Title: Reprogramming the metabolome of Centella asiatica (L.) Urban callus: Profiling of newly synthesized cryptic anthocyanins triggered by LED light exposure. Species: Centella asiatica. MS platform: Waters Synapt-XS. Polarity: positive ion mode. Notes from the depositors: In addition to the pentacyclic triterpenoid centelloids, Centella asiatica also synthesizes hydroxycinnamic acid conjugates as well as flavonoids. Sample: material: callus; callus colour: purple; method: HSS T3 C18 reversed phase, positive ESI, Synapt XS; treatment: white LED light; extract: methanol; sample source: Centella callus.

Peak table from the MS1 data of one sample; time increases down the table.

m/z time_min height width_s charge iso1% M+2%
227.179 2.18 2.7e2 6 - - -
233.135 2.19 3.1e2 2 - - -
233.133 2.23 2.7e2 2 - - -
360.182 2.24 3.0e2 5 - - -
365.137 2.24 2.8e2 8 - - -
224.147 2.25 2.1e2 7 - - -
360.178 2.26 2.7e2 7 - - -
233.134 2.26 2.0e2 7 - - -
440.205 2.27 2.4e2 5 - - -
171.164 2.27 2.2e2 6 - - -
183.004 2.27 2.0e2 3 - - -
158.017 2.27 2.4e2 9 - - -
229.180 2.27 2.0e2 4 - - -
214.092 2.27 2.5e2 5 - - -
158.975 2.28 3.0e2 17 - - -
185.002 2.29 2.2e2 3 - - -
524.248 2.30 2.1e2 2 - - -
216.118 2.31 2.1e2 7 - - -
171.164 2.35 2.1e2 6 - - -
340.222 2.35 2.2e2 2 - - -
390.218 2.37 3.1e2 4 - - -
229.176 2.39 3.7e2 8 - - -
280.122 2.39 3.0e2 9 - - -
474.260 2.40 5.7e2 9 1 32 -
254.184 2.41 3.4e2 3 - - -
231.116 2.43 5.7e2 6 - - -
208.082 2.43 6.0e2 18 - - -
237.106 2.43 3.9e2 2 - - -
229.173 2.43 3.7e2 8 - - -
280.087 2.44 2.8e2 2 - - -
237.109 2.45 3.6e2 3 - - -
229.177 2.46 2.9e2 2 - - -
315.156 2.46 4.0e2 4 - - -
205.119 2.46 2.3e2 4 - - -
188.074 2.46 2.1e2 2 - - -
280.084 2.47 4.4e2 8 - - -
319.176 2.47 2.4e2 7 - - -
280.124 2.48 2.4e2 1 - - -
259.118 2.49 2.2e2 4 - - -
237.106 2.51 2.8e2 1 - - -
205.117 2.51 2.3e2 1 - - -
226.177 2.51 2.1e2 3 - - -
229.173 2.51 3.7e2 8 - - -
332.167 2.51 2.5e2 2 - - -
280.114 2.52 2.3e2 2 - - -
241.176 2.53 2.4e2 8 - - -
315.156 2.53 2.9e2 3 - - -
229.178 2.53 2.8e2 1 - - -
474.268 2.54 3.5e2 3 - - -
201.105 2.54 2.4e2 9 - - -
280.120 2.54 2.4e2 3 - - -
171.163 2.54 2.4e2 6 - - -
277.106 2.55 2.0e2 5 - - -
277.111 2.56 2.2e2 2 - - -
362.227 2.56 2.2e2 3 - - -
229.171 2.57 4.2e2 3 - - -
352.112 2.57 2.0e2 3 - - -
237.109 2.59 3.1e2 7 - - -
247.081 2.59 3.0e2 2 - - -
362.221 2.59 2.3e2 7 - - -
229.175 2.61 3.6e2 2 - - -
352.232 2.61 2.0e2 2 - - -
280.120 2.61 2.2e2 4 - - -
470.145 2.62 3.2e2 3 1 40 -
333.170 2.62 2.3e2 4 - - -
190.070 2.62 2.2e2 2 - - -
475.260 2.63 2.0e2 3 - - -
228.095 2.64 4.8e2 5 - - -
280.125 2.64 2.5e2 4 - - -
227.153 2.65 2.1e2 8 - - -
461.154 2.66 2.3e2 5 - - -
470.151 2.67 4.6e2 4 1 35 -
325.138 2.67 2.7e2 2 - - -
474.259 2.67 5.5e2 12 - - -
232.104 2.67 3.3e2 3 - - -
369.059 2.68 3.3e2 6 - - -
418.288 2.69 2.0e2 3 - - -
472.185 2.69 2.0e2 4 - - -
232.109 2.69 2.4e2 2 - - -
390.218 2.69 2.4e2 3 - - -
560.269 2.72 2.1e2 12 - - -
369.067 2.73 2.5e2 2 - - -
132.113 2.73 5.8e2 10 - - -
332.165 2.73 2.7e2 2 - - -
227.156 2.73 2.1e2 2 - - -
332.151 2.74 3.4e2 3 - - -
390.217 2.74 2.8e2 2 - - -
390.224 2.75 2.9e2 6 - - -
280.124 2.77 2.3e2 4 - - -
236.140 2.77 2.3e2 2 - - -
308.046 2.77 2.1e2 5 - - -
415.107 2.77 2.1e2 4 - - -
440.225 2.78 2.2e2 4 - - -
471.160 2.78 2.2e2 2 - - -
236.142 2.79 2.6e2 2 - - -
436.708 2.79 2.0e2 1 - - -
395.148 2.80 3.0e2 3 - - -
424.101 2.80 2.6e2 4 1 37 -
241.173 2.81 2.2e2 5 - - -
246.167 2.81 3.4e2 14 - - -
